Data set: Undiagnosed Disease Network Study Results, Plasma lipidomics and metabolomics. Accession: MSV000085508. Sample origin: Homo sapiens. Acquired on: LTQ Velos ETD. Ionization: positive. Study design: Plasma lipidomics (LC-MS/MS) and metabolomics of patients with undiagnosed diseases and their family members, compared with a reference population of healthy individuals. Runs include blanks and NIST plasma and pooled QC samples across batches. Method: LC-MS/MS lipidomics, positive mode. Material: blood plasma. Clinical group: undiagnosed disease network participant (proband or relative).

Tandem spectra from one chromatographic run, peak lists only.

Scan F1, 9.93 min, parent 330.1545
129.1122 | 4; 137.1208 | 4; 145.0045 | 11; 164.9965 | 3; 186.0334 | 40;
187.1237 | 3; 207.0229 | 100; 213.2438 | 4; 238.1925 | 3; 252.1968 | 5;
256.2462 | 12; 258.1278 | 5; 268.2563 | 35; 271.2080 | 9; 272.2214 | 12;
285.2841 | 3; 289.0985 | 4; 295.2043 | 3; 302.8900 | 5; 311.3637 | 11;
312.2864 | 13; 313.1570 | 26

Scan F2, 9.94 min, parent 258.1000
103.9870 | 9; 111.0752 | 3; 125.0141 | 4; 128.9607 | 3; 132.0968 | 3;
145.0273 | 4; 163.0490 | 4; 166.0071 | 3; 183.2253 | 3; 190.0835 | 9;
198.0726 | 5; 198.9812 | 22; 200.9958 | 10; 212.1255 | 4; 216.1313 | 7;
217.0572 | 2; 222.2444 | 5; 223.1514 | 2; 230.1949 | 5; 240.1841 | 33;
241.1078 | 100; 258.1010 | 9

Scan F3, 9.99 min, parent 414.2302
109.1074 | 9; 111.1012 | 10; 124.0574 | 9; 159.2007 | 8; 191.0891 | 19;
255.1519 | 17; 269.1855 | 10; 301.1046 | 100; 302.1997 | 24; 310.3282 | 8;
329.2973 | 16; 351.1401 | 13; 354.1194 | 10; 355.2741 | 12; 357.1713 | 49;
371.0988 | 10; 379.1983 | 9; 395.2908 | 88; 396.2274 | 80; 397.1873 | 65;
398.0571 | 10; 406.3235 | 9

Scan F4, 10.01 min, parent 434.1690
237.0126 | 32; 385.0118 | 100; 416.9006 | 19

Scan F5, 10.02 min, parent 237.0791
104.0436 | 30; 107.1281 | 7; 109.1201 | 8; 111.1173 | 5; 113.0686 | 6;
123.0017 | 10; 127.0130 | 7; 139.1412 | 4; 160.1197 | 6; 161.1626 | 6;
171.1551 | 17; 177.0387 | 14; 179.2262 | 6; 195.0246 | 4; 201.1539 | 8;
206.9505 | 13; 209.1641 | 8; 209.8774 | 21; 218.1776 | 13; 219.2120 | 100;
220.1867 | 4; 227.9222 | 12

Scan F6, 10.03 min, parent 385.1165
147.0657 | 2; 149.0449 | 12; 163.0605 | 100; 181.0711 | 21; 237.0795 | 5;
281.0512 | 24; 297.0461 | 5; 299.0617 | 18; 385.1175 | 4

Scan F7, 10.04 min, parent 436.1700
163.0603 | 16; 164.0594 | 2; 165.0571 | 8; 176.9130 | 2; 181.0711 | 3;
237.0795 | 89; 238.0804 | 32; 239.0759 | 100; 259.2720 | 2; 268.9932 | 2;
283.0467 | 3; 298.2556 | 2; 308.8430 | 2; 387.1190 | 5; 401.6982 | 2

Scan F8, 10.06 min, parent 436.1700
237.0179 | 12; 238.0164 | 6; 238.9666 | 21; 386.2025 | 7; 387.0069 | 100;
417.1940 | 3; 418.3741 | 8; 419.0122 | 15

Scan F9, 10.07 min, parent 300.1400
101.1077 | 10; 109.0231 | 15; 111.1320 | 9; 137.1210 | 5; 142.9285 | 8;
156.1030 | 8; 176.2237 | 8; 179.1870 | 6; 198.0292 | 7; 202.1267 | 16;
205.1855 | 14; 212.1067 | 6; 221.1518 | 14; 240.1560 | 47; 254.2937 | 56;
257.1068 | 7; 265.1879 | 24; 266.2042 | 11; 268.2112 | 23; 269.7644 | 10;
282.2139 | 100; 283.1128 | 70

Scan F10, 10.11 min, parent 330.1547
94.9887 | 4; 145.0185 | 14; 186.0689 | 34; 186.9865 | 6; 207.0817 | 100;
254.0720 | 5; 255.1064 | 12; 258.0804 | 9; 267.0950 | 4; 268.2251 | 23;
269.2289 | 13; 270.2263 | 7; 272.2590 | 9; 284.1189 | 6; 288.9655 | 4;
294.8472 | 5; 298.2305 | 10; 302.8505 | 8; 311.2284 | 5; 312.2567 | 24;
313.2181 | 22; 320.9187 | 4

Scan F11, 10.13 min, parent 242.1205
98.0305 | 7; 105.9587 | 10; 113.0009 | 8; 136.0859 | 6; 142.0833 | 6;
163.0712 | 13; 164.9730 | 8; 169.1289 | 11; 182.0760 | 49; 183.0994 | 11;
188.0522 | 7; 189.1383 | 26; 195.0526 | 8; 200.0476 | 31; 200.9779 | 11;
205.2141 | 13; 207.1473 | 15; 209.1557 | 9; 214.1239 | 10; 224.2578 | 82;
225.1705 | 100; 233.9072 | 8

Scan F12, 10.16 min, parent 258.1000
81.1062 | 3; 84.9872 | 3; 131.0254 | 6; 140.0884 | 5; 147.1805 | 2;
163.1500 | 3; 170.0456 | 5; 183.9676 | 2; 190.0401 | 11; 198.1218 | 13;
199.1377 | 22; 205.2584 | 6; 212.1255 | 5; 216.0578 | 3; 217.0108 | 7;
230.1205 | 3; 239.2324 | 4; 240.2650 | 21; 241.2137 | 100

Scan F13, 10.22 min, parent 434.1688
237.0139 | 28; 237.8119 | 3; 346.1875 | 2; 375.3198 | 4; 383.8715 | 2;
385.0799 | 100; 393.2306 | 9; 399.2148 | 2; 411.1494 | 2; 415.3447 | 15;
416.3570 | 21; 417.1094 | 22

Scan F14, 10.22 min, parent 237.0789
104.0705 | 8; 105.0739 | 1; 121.1013 | 1; 123.1178 | 1; 138.9924 | 2;
163.1133 | 1; 171.1198 | 2; 172.1236 | 2; 177.1630 | 1; 179.0685 | 1;
179.1087 | 1; 191.1059 | 2; 195.1025 | 1; 199.8746 | 1; 201.1616 | 1;
212.8971 | 1; 213.9000 | 1; 219.1739 | 1; 223.0640 | 2; 227.9254 | 17;
235.1228 | 1; 237.0797 | 100

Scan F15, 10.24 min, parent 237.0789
104.0411 | 52; 105.0403 | 13; 109.0806 | 4; 121.1261 | 5; 123.0897 | 7;
137.0002 | 5; 151.1759 | 5; 159.1142 | 3; 160.0300 | 3; 172.1898 | 5;
175.1958 | 4; 177.1374 | 8; 179.0872 | 19; 181.0442 | 3; 191.1814 | 7;
195.1513 | 8; 201.1497 | 10; 209.2253 | 6; 209.9627 | 5; 219.1388 | 100;
220.0685 | 9; 227.9352 | 8

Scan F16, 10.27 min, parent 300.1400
95.0687 | 33; 97.0473 | 7; 106.0382 | 7; 114.1387 | 6; 126.9858 | 15;
131.0800 | 9; 171.0162 | 21; 191.2069 | 27; 213.2125 | 9; 223.0804 | 18;
225.2351 | 7; 238.1523 | 5; 240.2406 | 7; 242.1488 | 12; 254.0991 | 93;
265.2956 | 11; 267.1733 | 9; 268.1631 | 30; 271.9869 | 26; 280.9856 | 31;
282.1864 | 64; 283.2734 | 100

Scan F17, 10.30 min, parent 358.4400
227.9256 | 2; 229.9237 | 4; 267.9681 | 18; 269.9661 | 32; 300.8448 | 9;
316.8591 | 2; 317.8596 | 4; 318.8564 | 100; 328.8521 | 56

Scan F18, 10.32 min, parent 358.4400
186.1508 | 18; 198.9771 | 22; 211.0945 | 57; 214.1057 | 30; 229.1626 | 18;
245.1775 | 23; 265.0661 | 30; 269.3360 | 25; 270.1724 | 24; 271.2950 | 20;
284.0892 | 31; 285.2053 | 16; 286.1904 | 17; 298.8738 | 32; 300.1490 | 64;
317.1028 | 32; 323.1086 | 45; 324.3993 | 44; 330.2266 | 84; 340.3456 | 100;
341.2731 | 91; 349.1727 | 25

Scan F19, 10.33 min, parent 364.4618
177.1415 | 12; 177.9453 | 13; 196.2265 | 22; 220.1212 | 16; 251.1562 | 14;
252.2486 | 24; 259.0328 | 16; 275.0924 | 14; 276.3405 | 19; 277.2214 | 30;
305.2766 | 33; 306.1281 | 27; 307.1766 | 16; 308.0547 | 30; 319.2453 | 25;
322.6725 | 16; 329.0952 | 55; 334.1838 | 20; 336.8228 | 62; 346.1688 | 100;
347.2470 | 73; 354.9871 | 32

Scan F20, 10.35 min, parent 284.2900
99.0127 | 7; 123.0530 | 9; 124.1025 | 11; 137.1670 | 9; 165.0872 | 9;
176.0922 | 6; 199.9860 | 8; 209.0517 | 6; 220.1306 | 10; 224.0886 | 13;
225.0910 | 16; 226.1646 | 12; 238.1383 | 7; 239.2909 | 10; 242.1064 | 11;
242.8455 | 13; 248.1385 | 19; 252.2030 | 16; 256.1403 | 10; 266.1303 | 100;
267.0919 | 33; 284.2878 | 20

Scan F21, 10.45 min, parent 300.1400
80.9854 | 5; 82.0103 | 18; 106.0480 | 10; 119.1360 | 10; 128.0365 | 5;
134.8265 | 8; 137.1715 | 14; 149.0178 | 14; 152.0870 | 7; 169.0989 | 5;
192.0821 | 5; 192.9301 | 10; 196.2496 | 10; 211.1180 | 14; 214.0097 | 5;
223.9501 | 15; 240.1469 | 44; 257.9630 | 24; 260.1709 | 50; 282.2084 | 100;
283.3456 | 87

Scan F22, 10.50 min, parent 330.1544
137.1099 | 7; 145.0342 | 11; 176.0370 | 4; 183.1688 | 7; 186.0958 | 47;
187.2359 | 5; 198.1697 | 5; 207.0977 | 100; 255.1608 | 13; 256.1914 | 6;
258.1368 | 12; 268.2335 | 27; 269.2649 | 15; 270.1126 | 19; 271.1100 | 8;
272.2066 | 9; 301.1504 | 4; 302.8801 | 8; 311.2235 | 13; 312.1849 | 22;
313.1958 | 15; 320.6647 | 10

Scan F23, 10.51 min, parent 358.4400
227.9256 | 2; 229.9235 | 4; 267.9680 | 16; 269.9662 | 32; 300.8443 | 9;
316.8586 | 3; 317.8598 | 4; 318.8564 | 100; 328.8520 | 51

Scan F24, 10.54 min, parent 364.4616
123.0387 | 14; 138.1215 | 8; 191.0582 | 14; 203.1304 | 13; 223.2310 | 10;
251.1048 | 12; 277.1535 | 17; 282.8896 | 11; 300.9534 | 18; 304.2881 | 18;
305.1059 | 12; 307.2238 | 29; 308.0905 | 13; 318.0835 | 13; 320.0999 | 12;
324.0495 | 12; 328.8394 | 23; 336.7323 | 20; 337.7706 | 17; 346.1621 | 83;
347.1695 | 100; 354.8351 | 31

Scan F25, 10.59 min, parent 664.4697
195.1503 | 13; 197.0694 | 18; 209.1847 | 16; 249.3062 | 15; 275.1040 | 13;
279.1503 | 18; 303.2095 | 15; 331.2101 | 15; 467.2816 | 35; 508.3638 | 15;
524.2656 | 12; 540.3127 | 59; 547.3777 | 13; 552.3416 | 14; 559.3700 | 21;
572.3939 | 100; 600.4052 | 38; 608.3523 | 56; 629.4755 | 33; 632.4141 | 77;
646.5734 | 39; 647.4857 | 31

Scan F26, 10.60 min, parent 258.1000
145.1257 | 4; 145.8406 | 7; 149.1681 | 6; 159.0979 | 4; 167.1174 | 7;
167.9471 | 4; 170.9098 | 6; 184.0509 | 5; 186.0488 | 8; 187.0839 | 4;
189.9482 | 11; 197.0714 | 7; 198.1075 | 22; 198.9593 | 25; 200.0367 | 10;
201.1217 | 17; 213.1509 | 9; 215.9549 | 10; 228.8967 | 5; 239.2371 | 7;
240.0721 | 54; 241.1622 | 100

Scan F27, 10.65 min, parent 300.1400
93.0526 | 22; 96.9227 | 12; 106.0295 | 8; 109.1025 | 4; 128.1518 | 9;
168.2183 | 17; 170.0929 | 6; 191.2320 | 6; 203.0098 | 23; 207.1421 | 15;
212.0992 | 12; 225.1570 | 4; 226.1591 | 3; 227.2538 | 16; 235.2442 | 23;
239.1039 | 4; 240.0747 | 18; 240.9868 | 60; 270.1494 | 25; 282.1525 | 63;
283.2917 | 100

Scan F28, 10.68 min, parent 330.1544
145.1043 | 7; 186.0581 | 11; 258.0976 | 1; 330.1553 | 100

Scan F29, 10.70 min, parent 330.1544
123.1242 | 6; 145.0363 | 11; 166.0718 | 6; 169.0350 | 6; 186.0659 | 42;
207.0754 | 100; 208.0376 | 5; 223.0995 | 7; 245.0497 | 4; 255.1023 | 8;
258.1821 | 16; 268.2579 | 27; 269.2113 | 11; 270.1326 | 9; 272.1562 | 7;
272.9089 | 6; 289.0018 | 4; 310.8748 | 13; 312.2833 | 15; 313.1966 | 18;
315.1719 | 5; 320.9550 | 4

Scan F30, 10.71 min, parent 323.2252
109.0169 | 5; 123.0487 | 10; 136.9899 | 4; 151.0743 | 5; 153.1817 | 8;
165.1444 | 11; 203.1967 | 5; 207.1573 | 4; 209.1160 | 15; 221.0656 | 5;
223.1264 | 6; 235.0050 | 5; 249.2170 | 6; 261.2279 | 6; 263.1693 | 22;
265.1732 | 16; 277.2291 | 10; 281.2180 | 6; 287.1679 | 9; 295.2266 | 7;
305.1336 | 100; 306.0779 | 12

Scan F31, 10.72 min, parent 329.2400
98.9842 | 1; 137.0571 | 1; 145.1044 | 1; 183.0625 | 1; 186.0586 | 2;
197.0783 | 1; 226.8858 | 2; 255.1196 | 1; 268.2635 | 2; 329.2427 | 100

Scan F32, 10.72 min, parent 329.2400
120.9681 | 6; 136.9234 | 35; 174.9063 | 9; 181.1391 | 13; 183.1105 | 15;
186.1390 | 51; 187.0799 | 11; 206.0846 | 8; 213.1569 | 7; 251.0348 | 11;
252.9765 | 39; 255.1971 | 39; 258.0844 | 7; 268.2045 | 86; 269.2622 | 24;
271.1065 | 6; 283.2135 | 7; 293.1342 | 14; 309.3123 | 10; 311.1900 | 100;
312.2803 | 35; 320.9010 | 7

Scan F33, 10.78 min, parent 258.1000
104.1343 | 9; 114.0941 | 5; 127.1033 | 7; 129.0135 | 7; 130.9895 | 5;
147.1136 | 7; 170.0314 | 17; 171.1048 | 5; 173.1150 | 6; 186.1019 | 8;
190.0038 | 14; 196.0447 | 12; 198.1464 | 14; 199.0682 | 44; 209.1051 | 4;
214.1415 | 9; 216.1420 | 16; 230.1625 | 6; 239.1637 | 35; 240.1110 | 55;
241.1779 | 100; 242.1261 | 6

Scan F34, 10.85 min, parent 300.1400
109.1070 | 10; 114.9833 | 6; 123.1521 | 2; 140.9693 | 2; 142.1092 | 7;
164.0978 | 7; 182.0034 | 6; 190.9993 | 6; 205.1696 | 6; 212.1323 | 7;
224.2368 | 8; 229.0559 | 2; 241.2886 | 12; 251.9914 | 4; 254.7112 | 4;
265.2049 | 7; 269.1099 | 6; 282.1741 | 100; 283.1605 | 59

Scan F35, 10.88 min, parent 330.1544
145.0683 | 10; 182.8099 | 5; 186.0727 | 40; 205.9587 | 5; 207.0493 | 100;
244.7751 | 5; 251.1636 | 6; 254.0404 | 4; 256.1241 | 10; 258.0899 | 10;
268.1991 | 28; 269.2432 | 15; 270.1567 | 11; 272.1465 | 6; 288.2315 | 7;
289.0195 | 4; 294.1580 | 6; 303.0223 | 9; 311.2129 | 6; 312.2475 | 50;
313.1395 | 32; 320.9767 | 4

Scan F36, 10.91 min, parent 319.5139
79.0945 | 15; 95.1237 | 75; 108.0376 | 25; 111.0864 | 55; 121.0814 | 13;
127.0682 | 57; 137.0834 | 21; 143.1183 | 26; 151.0607 | 26; 191.0076 | 85;
191.8745 | 17; 207.2186 | 34; 245.2549 | 15; 259.2367 | 42; 261.1122 | 27;
273.0670 | 25; 277.9646 | 19; 278.8719 | 24; 291.1895 | 17; 301.1150 | 100;
302.1484 | 33; 303.9031 | 26

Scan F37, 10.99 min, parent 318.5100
77.0642 | 13; 82.0642 | 10; 92.1165 | 11; 111.1359 | 100; 112.1409 | 21;
121.1298 | 19; 124.1192 | 17; 126.0869 | 16; 127.0926 | 87; 143.1613 | 75;
157.1830 | 11; 159.1652 | 15; 172.2071 | 10; 176.1645 | 12; 198.2505 | 19;
202.2243 | 9; 220.1631 | 17; 240.2846 | 15; 243.1078 | 32; 273.1822 | 9;
300.2710 | 14; 301.2455 | 39

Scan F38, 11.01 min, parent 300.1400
119.0289 | 12; 126.0758 | 7; 141.9825 | 3; 153.1601 | 4; 156.1429 | 13;
166.9472 | 11; 168.1769 | 10; 171.0884 | 16; 186.0125 | 2; 214.9563 | 4;
226.1815 | 3; 235.9989 | 2; 240.0614 | 14; 257.9937 | 3; 281.2368 | 3;
283.2732 | 100

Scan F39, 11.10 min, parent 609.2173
195.0109 | 9; 353.3646 | 8; 421.3211 | 13; 433.2818 | 10; 473.0539 | 9;
479.1075 | 8; 515.9197 | 14; 521.2861 | 9; 524.4349 | 16; 533.5054 | 10;
534.5673 | 11; 545.5980 | 16; 549.1736 | 30; 551.3048 | 35; 552.3669 | 10;
563.6072 | 12; 573.4605 | 29; 577.3526 | 14; 581.7681 | 9; 590.4216 | 31;
591.3520 | 100; 592.4385 | 43

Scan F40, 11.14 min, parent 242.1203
110.1000 | 7; 116.1357 | 7; 155.0915 | 7; 156.1945 | 15; 163.0394 | 9;
168.8079 | 10; 182.2338 | 79; 183.2112 | 49; 186.2130 | 22; 193.1621 | 6;
196.1890 | 20; 199.1600 | 11; 200.2304 | 17; 200.9360 | 12; 202.1399 | 9;
206.0879 | 6; 210.1691 | 7; 211.2033 | 8; 214.1899 | 31; 218.8409 | 8;
224.2230 | 100; 225.1597 | 55

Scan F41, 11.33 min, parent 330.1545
73.0728 | 5; 145.0535 | 15; 186.0105 | 34; 187.0184 | 10; 206.0959 | 6;
207.1333 | 100; 256.2841 | 4; 258.1273 | 4; 268.1541 | 42; 269.2264 | 9;
270.1064 | 9; 271.3075 | 7; 272.2072 | 8; 273.1162 | 5; 284.0749 | 5;
289.0896 | 5; 295.1907 | 6; 302.8498 | 5; 312.3534 | 10; 313.2245 | 17;
320.8441 | 4; 330.1535 | 7

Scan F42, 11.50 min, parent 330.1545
98.1125 | 5; 145.1013 | 9; 183.0402 | 7; 186.0251 | 35; 188.1388 | 6;
197.0838 | 6; 206.1099 | 5; 207.0580 | 100; 253.1859 | 5; 254.2655 | 5;
258.0865 | 12; 268.3329 | 29; 269.3257 | 13; 270.2211 | 11; 271.3282 | 4;
272.2088 | 12; 295.1886 | 6; 303.0545 | 9; 311.2169 | 7; 312.1587 | 18;
313.2297 | 16; 320.6981 | 12

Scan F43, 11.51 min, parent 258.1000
85.0224 | 11; 100.0784 | 18; 109.0681 | 9; 123.1388 | 6; 126.0707 | 7;
138.8201 | 6; 155.1172 | 8; 172.2127 | 9; 176.1143 | 7; 182.0948 | 5;
185.2393 | 6; 190.0815 | 20; 197.0928 | 7; 198.2094 | 12; 199.1276 | 56;
200.0705 | 5; 212.1556 | 17; 216.7971 | 8; 223.2660 | 8; 239.2818 | 23;
240.0904 | 34; 241.1876 | 100

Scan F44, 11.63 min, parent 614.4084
227.1994 | 7; 315.2261 | 4; 327.1393 | 5; 341.1943 | 4; 415.1864 | 35;
479.3210 | 5; 484.3644 | 6; 492.3004 | 4; 519.2111 | 5; 529.3878 | 4;
551.3406 | 4; 554.3265 | 8; 565.2175 | 6; 572.4443 | 4; 576.2589 | 4;
578.2262 | 6; 579.3592 | 11; 584.4174 | 9; 585.4058 | 6; 595.5447 | 7;
596.4151 | 37; 597.3947 | 100

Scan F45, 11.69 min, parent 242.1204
81.0715 | 4; 105.0079 | 4; 109.9664 | 10; 122.0889 | 5; 127.1091 | 10;
135.1538 | 4; 142.1169 | 9; 144.0181 | 4; 154.9824 | 8; 181.1872 | 8;
182.1373 | 43; 183.0024 | 13; 185.0801 | 3; 186.1964 | 3; 196.1747 | 6;
200.2207 | 22; 207.1375 | 4; 213.0999 | 6; 224.1189 | 100; 225.2432 | 36

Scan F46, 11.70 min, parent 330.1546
123.1004 | 6; 145.1588 | 10; 165.2030 | 8; 186.0789 | 46; 206.0930 | 4;
207.1217 | 100; 234.1402 | 4; 244.2998 | 4; 245.0989 | 4; 255.1879 | 12;
258.1064 | 9; 268.1991 | 42; 270.2050 | 17; 271.2370 | 7; 272.1783 | 12;
284.2593 | 5; 289.1366 | 7; 293.8851 | 7; 295.1961 | 6; 312.3352 | 34;
313.2065 | 24; 315.1812 | 4

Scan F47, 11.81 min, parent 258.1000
104.1037 | 8; 146.0251 | 5; 153.1253 | 6; 167.9740 | 8; 179.9474 | 6;
181.9807 | 7; 183.0852 | 8; 186.0254 | 6; 189.9880 | 9; 198.1515 | 8;
199.0376 | 27; 202.1056 | 7; 213.1584 | 14; 217.0082 | 8; 219.2777 | 8;
222.0890 | 20; 228.1758 | 13; 229.1201 | 17; 230.1390 | 7; 239.2005 | 12;
240.1808 | 43; 241.0603 | 100

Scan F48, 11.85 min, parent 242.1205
111.0188 | 12; 122.9501 | 9; 137.1216 | 4; 139.0918 | 4; 154.1613 | 8;
156.1091 | 4; 156.9091 | 4; 172.1110 | 5; 182.1146 | 71; 183.1664 | 13;
184.1313 | 5; 187.1929 | 5; 195.0391 | 9; 196.1093 | 16; 197.2120 | 10;
199.1541 | 16; 200.1991 | 10; 201.0049 | 10; 213.9937 | 8; 222.2334 | 16;
224.2491 | 100; 225.1542 | 29

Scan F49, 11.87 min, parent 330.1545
145.0380 | 10; 165.1649 | 4; 183.1974 | 5; 186.0332 | 30; 187.0367 | 17;
188.2117 | 3; 200.8148 | 4; 207.2033 | 100; 208.9450 | 4; 211.0986 | 3;
213.1618 | 5; 254.1817 | 5; 256.3192 | 9; 258.1969 | 11; 267.2896 | 6;
268.3381 | 28; 272.2444 | 15; 288.1123 | 5; 295.0094 | 5; 311.2415 | 11;
312.2010 | 20; 313.1467 | 37

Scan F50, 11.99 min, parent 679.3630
184.0801 | 12; 223.1468 | 8; 491.2888 | 8; 519.2184 | 11; 535.2623 | 9;
543.1680 | 8; 545.4093 | 9; 555.5015 | 9; 591.2852 | 8; 593.6274 | 8;
594.3987 | 13; 605.4258 | 27; 619.3471 | 22; 621.3109 | 36; 623.4432 | 20;
633.6783 | 12; 634.7955 | 18; 643.4163 | 42; 647.4042 | 12; 660.5985 | 26;
661.5170 | 91; 662.4232 | 100

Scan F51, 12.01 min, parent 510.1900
223.0518 | 11; 224.0557 | 3; 237.0795 | 100; 238.0800 | 35; 239.0761 | 74;
279.1146 | 3; 313.0961 | 5; 453.1237 | 5; 454.1266 | 4; 510.1875 | 5

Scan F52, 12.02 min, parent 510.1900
237.0564 | 18; 238.1052 | 8; 239.0907 | 17; 313.1857 | 3; 453.0785 | 5;
454.1056 | 4; 460.2750 | 8; 461.1139 | 100

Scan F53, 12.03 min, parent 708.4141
184.1326 | 7; 253.2708 | 4; 289.2678 | 2; 462.6511 | 3; 491.3462 | 3;
538.4291 | 2; 562.3782 | 5; 572.2335 | 4; 604.0768 | 4; 604.7650 | 3;
621.3203 | 100; 623.2657 | 3; 640.2430 | 3; 648.0042 | 5; 648.6049 | 7;
666.1224 | 3; 672.4392 | 5; 673.5309 | 4; 676.7989 | 2; 689.9888 | 2;
690.7423 | 16; 691.4885 | 6

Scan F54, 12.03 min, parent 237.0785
104.0399 | 90; 105.0949 | 12; 109.0858 | 6; 113.0050 | 7; 137.1620 | 4;
149.0106 | 3; 158.9533 | 19; 171.1090 | 15; 176.0518 | 5; 177.0410 | 12;
180.0379 | 4; 196.1152 | 4; 201.0266 | 12; 207.1416 | 22; 218.8726 | 100;
219.9865 | 12; 223.1954 | 3; 228.0041 | 8

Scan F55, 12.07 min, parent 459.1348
149.0449 | 5; 163.0606 | 19; 181.0711 | 4; 221.0845 | 12; 237.0795 | 100;
239.0950 | 3; 281.0512 | 5; 285.0097 | 4; 299.0616 | 4; 355.0702 | 11

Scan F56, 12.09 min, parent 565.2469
215.0571 | 4; 241.1952 | 4; 243.1172 | 2; 271.1254 | 11; 279.0126 | 7;
335.0574 | 22; 453.0032 | 8; 509.0551 | 100

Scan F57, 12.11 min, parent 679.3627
196.9367 | 12; 368.1952 | 10; 395.1361 | 12; 401.1832 | 9; 423.2861 | 25;
447.1792 | 12; 473.5709 | 21; 587.3967 | 25; 589.1612 | 10; 592.6866 | 26;
593.9865 | 11; 594.9291 | 21; 618.4386 | 28; 619.4538 | 24; 621.2769 | 57;
626.4993 | 10; 631.4221 | 13; 633.0940 | 11; 643.2067 | 27; 661.3926 | 100;
662.2693 | 86; 670.4438 | 22

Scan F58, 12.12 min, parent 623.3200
147.1170 | 6; 148.1197 | 2; 189.1642 | 2; 190.1676 | 1; 239.0478 | 2;
244.9976 | 6; 279.1153 | 2; 295.1095 | 3; 296.1144 | 2; 321.0289 | 2;
377.0915 | 4; 378.0950 | 4; 433.1544 | 27; 434.1573 | 44; 435.1596 | 12;
510.1911 | 1; 566.2520 | 2; 623.3173 | 100

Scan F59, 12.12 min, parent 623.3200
215.0359 | 4; 216.0632 | 3; 242.1344 | 5; 243.1488 | 4; 271.0979 | 7;
272.0977 | 11; 273.1185 | 7; 278.9618 | 6; 280.0374 | 6; 335.1139 | 7;
336.1156 | 11; 337.0879 | 9; 433.0932 | 19; 434.0949 | 30; 435.0949 | 6;
454.0737 | 4; 509.1451 | 5; 510.1389 | 25; 511.1066 | 37; 565.1581 | 4;
566.2276 | 37; 567.1665 | 100

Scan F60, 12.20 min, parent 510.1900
237.0795 | 100; 238.0799 | 36; 239.0761 | 75; 313.0980 | 5

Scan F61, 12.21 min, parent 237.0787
97.1152 | 3; 104.1072 | 34; 105.1312 | 12; 113.1242 | 3; 121.0084 | 4;
123.0986 | 10; 153.0235 | 4; 159.1792 | 3; 172.1252 | 2; 174.9990 | 5;
177.1200 | 9; 179.1112 | 19; 180.1956 | 7; 195.1161 | 3; 211.0156 | 2;
217.9008 | 3; 219.2311 | 100; 225.0291 | 3; 227.9231 | 4

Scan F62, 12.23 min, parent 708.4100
264.2574 | 16; 425.1702 | 18; 426.4580 | 28; 475.9700 | 18; 572.1580 | 42;
573.0975 | 21; 621.2589 | 49; 623.1202 | 44; 624.1115 | 18; 632.5699 | 17;
645.0614 | 22; 647.6055 | 35; 648.3618 | 44; 649.4797 | 39; 650.7710 | 51;
664.2102 | 25; 673.4753 | 32; 676.4941 | 17; 677.2401 | 22; 689.6268 | 45;
690.5181 | 70; 691.4267 | 100

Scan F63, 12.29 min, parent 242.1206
97.0584 | 6; 121.0558 | 4; 124.1395 | 5; 125.1078 | 8; 141.9202 | 4;
143.1083 | 3; 146.9386 | 3; 158.0092 | 3; 169.1209 | 6; 175.1859 | 6;
181.9687 | 69; 183.9953 | 6; 196.1442 | 6; 197.1166 | 5; 199.2142 | 4;
200.0274 | 15; 200.9011 | 10; 207.0620 | 8; 214.1994 | 10; 223.1690 | 11;
224.1252 | 100; 225.1859 | 37
